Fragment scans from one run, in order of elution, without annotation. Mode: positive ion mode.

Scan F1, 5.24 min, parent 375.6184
(95.085 14);(129.102 100);(147.112 18);(257.198 32);(300.896 25);(301.230 13);(310.274 14);(363.946 18);(369.952 85);(370.285 35)

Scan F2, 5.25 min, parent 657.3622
(129.101 10);(133.086 7);(170.080 4);(331.083 11);(332.083 4);(562.928 13);(563.428 8);(589.880 4);(653.336 4);(657.366 100)

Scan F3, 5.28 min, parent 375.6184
(95.084 12);(129.102 97);(130.086 12);(147.113 18);(257.197 27);(300.896 24);(310.273 15);(363.946 15);(369.952 100);(370.285 34)

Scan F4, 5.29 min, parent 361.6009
(129.102 48);(133.085 44);(144.076 35);(166.090 31);(177.112 15);(188.103 19);(335.978 16);(354.944 14);(359.183 100);(359.684 31)

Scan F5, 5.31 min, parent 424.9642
(396.953 39);(397.288 25);(400.953 22);(401.287 20);(406.957 100);(407.291 70);(412.960 49);(413.294 38);(418.963 32);(419.299 20)

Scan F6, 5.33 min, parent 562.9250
(129.102 44);(310.275 9);(332.258 12);(370.949 9);(376.947 16);(385.290 14);(413.288 9);(555.919 17);(556.414 14);(562.929 100)

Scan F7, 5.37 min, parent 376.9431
(129.101 22);(133.085 20);(144.076 16);(166.090 13);(188.103 8);(257.198 8);(369.949 9);(370.943 15);(371.276 14);(376.946 100)

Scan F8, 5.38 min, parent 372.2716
(129.101 73);(133.085 59);(144.076 44);(166.090 31);(177.112 31);(188.103 21);(257.198 20);(366.271 24);(369.953 49);(372.275 100)

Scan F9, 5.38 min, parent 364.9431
(102.066 47);(124.080 33);(129.102 31);(133.085 100);(146.094 13);(155.099 25);(177.112 40);(221.138 9);(358.942 10);(364.947 60)

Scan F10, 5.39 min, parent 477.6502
(431.963 86);(441.967 100);(442.301 50);(447.970 51);(453.973 43);(459.977 53);(465.981 57);(471.650 69);(471.985 52);(477.653 51)

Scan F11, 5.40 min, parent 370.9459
(129.102 100);(133.085 75);(144.076 39);(166.090 36);(177.112 35);(188.102 23);(257.197 34);(363.946 24);(365.952 22);(370.945 40)

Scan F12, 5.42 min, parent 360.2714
(127.038 50);(129.101 100);(133.085 44);(319.208 40);(328.979 51);(335.979 51);(336.230 49);(340.984 48);(356.903 58);(357.237 43)

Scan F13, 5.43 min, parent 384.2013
(129.101 92);(220.088 18);(257.197 18);(354.270 13);(360.275 11);(375.934 12);(376.273 14);(381.942 40);(382.277 40);(384.204 100)

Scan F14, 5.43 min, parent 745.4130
(129.100 3);(133.085 6);(177.111 2);(221.137 2);(607.934 3);(741.387 4);(742.389 3);(742.460 2);(743.391 2);(745.416 100)

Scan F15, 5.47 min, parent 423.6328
(369.952 8);(395.956 40);(396.290 15);(399.955 17);(400.288 8);(405.959 100);(406.294 39);(411.963 32);(412.297 12);(417.967 13)

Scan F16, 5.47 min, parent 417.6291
(390.950 47);(391.284 37);(394.950 18);(395.283 17);(400.953 100);(401.287 80);(401.958 18);(406.957 44);(407.291 36);(412.960 13)

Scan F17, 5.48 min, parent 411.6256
(129.101 14);(133.085 18);(134.026 56);(363.947 15);(369.953 100);(370.287 59);(385.292 23);(395.957 34);(396.290 15);(396.955 14)

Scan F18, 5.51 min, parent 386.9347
(102.067 43);(129.102 36);(133.085 96);(147.112 53);(177.112 44);(358.927 44);(363.256 35);(364.947 35);(368.930 100);(369.264 80)

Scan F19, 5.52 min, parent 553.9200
(129.102 7);(257.197 2);(310.274 3);(369.952 1);(385.292 5);(385.794 2);(513.387 1);(544.917 2);(545.415 2);(553.923 100)

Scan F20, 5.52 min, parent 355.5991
(129.101 100);(301.974 39);(302.226 34);(309.729 48);(313.980 43);(328.979 35);(329.980 33);(332.979 67);(333.229 37);(342.234 40)

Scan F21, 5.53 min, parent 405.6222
(129.101 42);(364.947 90);(365.280 41);(367.991 29);(368.241 28);(369.952 100);(370.286 56);(376.293 65);(385.293 29);(386.001 32)

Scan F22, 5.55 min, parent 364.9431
(115.086 8);(129.102 24);(257.197 8);(290.220 7);(328.980 9);(336.733 7);(340.985 9);(358.943 21);(359.276 17);(364.946 100)

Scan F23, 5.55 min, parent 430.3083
(376.294 12);(402.297 38);(402.966 10);(406.297 21);(412.300 100);(412.969 27);(418.304 38);(418.973 11);(424.307 24);(430.310 10)

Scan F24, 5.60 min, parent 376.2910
(129.101 14);(147.112 2);(257.197 4);(300.896 4);(301.230 2);(364.286 3);(364.950 2);(370.290 23);(370.957 6);(376.293 100)

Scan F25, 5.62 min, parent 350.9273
(127.039 24);(129.102 100);(220.090 42);(257.197 23);(319.209 24);(320.974 22);(328.728 25);(332.979 37);(333.228 20);(342.232 21)

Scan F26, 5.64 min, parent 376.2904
(129.102 12);(130.086 2);(257.197 4);(275.208 2);(300.896 3);(364.287 3);(370.290 19);(370.957 5);(372.290 3);(376.294 100)

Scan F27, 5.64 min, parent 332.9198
(129.102 50);(130.086 12);(147.113 13);(321.244 31);(321.737 19);(326.919 13);(327.248 99);(327.917 16);(330.250 17);(332.923 100)

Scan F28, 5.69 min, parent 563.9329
(129.102 65);(133.085 100);(177.112 45);(226.216 27);(257.196 26);(361.280 26);(376.277 28);(385.292 42);(421.825 40);(560.932 26)

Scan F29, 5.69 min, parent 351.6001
(127.038 44);(129.102 100);(314.870 29);(320.973 67);(321.225 51);(325.727 32);(328.728 33);(330.899 37);(332.978 48);(342.229 31)

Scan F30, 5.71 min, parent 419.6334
(129.101 7);(370.291 5);(391.956 9);(396.293 43);(400.294 16);(401.960 15);(402.294 5);(406.297 100);(406.965 5);(412.301 31)

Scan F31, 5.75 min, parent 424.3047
(396.293 42);(396.962 11);(400.293 16);(406.297 100);(406.965 28);(407.300 8);(412.300 33);(412.969 9);(418.304 13);(424.300 8)

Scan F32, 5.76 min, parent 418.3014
(391.956 54);(392.290 22);(395.956 23);(396.292 23);(401.960 100);(402.294 41);(406.298 35);(407.963 24);(412.300 12);(413.967 21)

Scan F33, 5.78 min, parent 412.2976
(129.101 11);(364.286 16);(370.291 100);(370.959 32);(384.965 26);(385.297 24);(385.794 9);(396.294 55);(396.961 12);(408.299 8)

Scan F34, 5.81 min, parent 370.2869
(129.101 13);(257.197 5);(294.892 6);(295.226 3);(312.290 2);(358.945 3);(364.286 24);(364.953 7);(365.287 2);(370.290 100)

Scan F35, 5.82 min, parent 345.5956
(129.101 100);(257.198 40);(277.968 24);(278.221 21);(294.893 46);(295.228 20);(318.883 19);(326.226 23);(330.899 19);(340.928 19)

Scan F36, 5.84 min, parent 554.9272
(129.101 7);(257.197 3);(312.289 2);(385.292 4);(385.794 1);(513.386 1);(545.926 2);(546.422 2);(546.921 1);(554.931 100)

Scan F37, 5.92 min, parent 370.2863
(129.101 13);(257.197 4);(294.892 5);(295.226 3);(358.945 3);(360.282 3);(364.287 22);(364.953 7);(366.287 8);(370.290 100)

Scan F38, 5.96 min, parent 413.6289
(129.102 56);(359.932 72);(363.927 76);(364.260 43);(365.952 74);(366.289 38);(369.935 100);(370.289 93);(375.939 86);(381.944 55)

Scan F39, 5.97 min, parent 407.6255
(129.102 73);(249.159 73);(365.954 100);(366.287 58);(366.991 66);(370.290 73);(374.746 70);(379.249 71);(379.959 53);(383.751 58)

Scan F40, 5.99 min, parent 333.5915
(129.101 35);(130.085 9);(147.112 10);(257.197 15);(321.737 23);(321.916 33);(322.247 23);(327.920 100);(328.254 56);(330.250 14)

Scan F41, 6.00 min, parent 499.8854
(129.102 10);(133.085 9);(147.113 4);(257.197 4);(327.920 3);(333.930 4);(490.883 7);(491.379 8);(491.879 3);(499.888 100)

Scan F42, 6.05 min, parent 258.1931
(95.085 18);(101.106 8);(109.100 15);(110.059 9);(127.038 7);(129.101 100);(130.086 15);(130.104 7);(147.113 14);(179.118 6)

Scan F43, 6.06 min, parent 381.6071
(129.102 53);(332.236 33);(359.254 27);(364.930 44);(365.264 37);(370.934 44);(371.268 38);(378.961 100);(379.294 66);(379.959 29)

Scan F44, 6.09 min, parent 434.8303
(129.102 33);(257.197 11);(404.965 21);(405.299 17);(414.969 46);(415.303 44);(420.972 10);(425.828 16);(426.328 9);(434.833 100)

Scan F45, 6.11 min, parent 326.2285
(95.085 26);(109.100 9);(127.038 11);(129.102 100);(257.197 17);(293.205 13);(320.896 25);(321.230 15)

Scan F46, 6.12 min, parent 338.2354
(95.084 24);(129.101 100);(147.113 22);(298.200 25);(311.891 39);(313.205 47);(315.889 25);(321.894 69);(322.228 23);(327.898 40)

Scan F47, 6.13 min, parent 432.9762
(404.966 42);(405.300 29);(408.965 15);(409.299 14);(414.969 100);(415.303 78);(420.973 32);(421.307 24);(425.828 19);(426.976 16)

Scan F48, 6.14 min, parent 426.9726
(129.101 51);(243.181 27);(275.208 34);(400.294 49);(400.963 20);(410.298 100);(410.966 44);(416.300 51);(418.820 36);(419.318 23)

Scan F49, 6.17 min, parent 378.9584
(95.084 2);(129.102 11);(257.197 4);(294.892 4);(295.226 2);(372.958 13);(373.291 11);(376.779 4);(377.281 2);(378.962 100)

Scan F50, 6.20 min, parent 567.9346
(129.102 7);(133.085 10);(177.112 3);(257.197 3);(378.961 5);(379.296 4);(385.293 5);(385.793 2);(559.430 2);(567.939 100)

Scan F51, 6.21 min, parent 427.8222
(129.102 38);(400.294 43);(400.962 13);(404.294 17);(410.297 100);(410.966 32);(414.969 16);(416.300 20);(417.291 15);(427.826 56)

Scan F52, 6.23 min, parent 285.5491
(95.084 23);(101.106 8);(109.100 9);(121.064 13);(129.101 100);(130.105 7);(221.091 6);(240.171 5);(257.197 27);(275.208 6)

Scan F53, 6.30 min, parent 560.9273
(129.101 11);(133.085 16);(177.112 9);(312.227 8);(326.245 5);(338.305 4);(342.267 4);(374.290 11);(378.285 5);(560.930 100)

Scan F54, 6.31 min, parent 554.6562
(133.085 100);(134.088 9);(177.112 41);(221.138 10);(239.148 8);(283.175 8);(342.268 28);(342.936 9);(371.228 9);(374.290 9)

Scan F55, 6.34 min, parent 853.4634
(129.102 20);(131.070 12);(133.086 100);(177.112 31);(257.197 15);(415.252 11);(428.834 27);(429.335 20);(460.652 11);(853.464 49)

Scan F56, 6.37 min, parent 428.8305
(129.101 32);(147.112 7);(257.197 11);(275.207 7);(298.273 9);(312.228 11);(410.968 6);(419.828 17);(420.328 10);(428.833 100)

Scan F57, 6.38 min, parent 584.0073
(131.071 7);(133.086 100);(177.112 49);(195.123 9);(221.138 13);(283.175 8);(327.203 8);(371.230 7);(581.944 8);(584.011 8)

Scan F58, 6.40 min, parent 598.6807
(133.085 100);(177.112 50);(489.849 35);(528.858 38);(543.862 49);(570.878 45);(579.883 66);(580.386 42);(588.889 99);(589.390 81)

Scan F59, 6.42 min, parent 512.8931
(129.101 19);(435.842 19);(474.847 39);(475.348 17);(480.846 25);(489.852 100);(490.353 42);(498.857 26);(507.862 35);(508.364 13)

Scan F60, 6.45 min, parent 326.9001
(97.099 13);(127.039 11);(129.101 100);(257.197 16);(283.201 19);(293.205 32);(299.208 12);(320.895 30);(321.231 23);(325.225 13)

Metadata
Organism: Photorhabdus or Xenorhabdus
Acquired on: impact
Preparation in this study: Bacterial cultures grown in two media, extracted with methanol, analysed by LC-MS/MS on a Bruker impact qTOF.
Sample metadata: method: Bruker impact qTOF LC-MS/MS; extract: methanol; material: bacterial culture extract
Title: PhotoXeno Thai screen
Keywords: Thailand, Bacteria, Xenorhabdus, Photorhabdus
Repository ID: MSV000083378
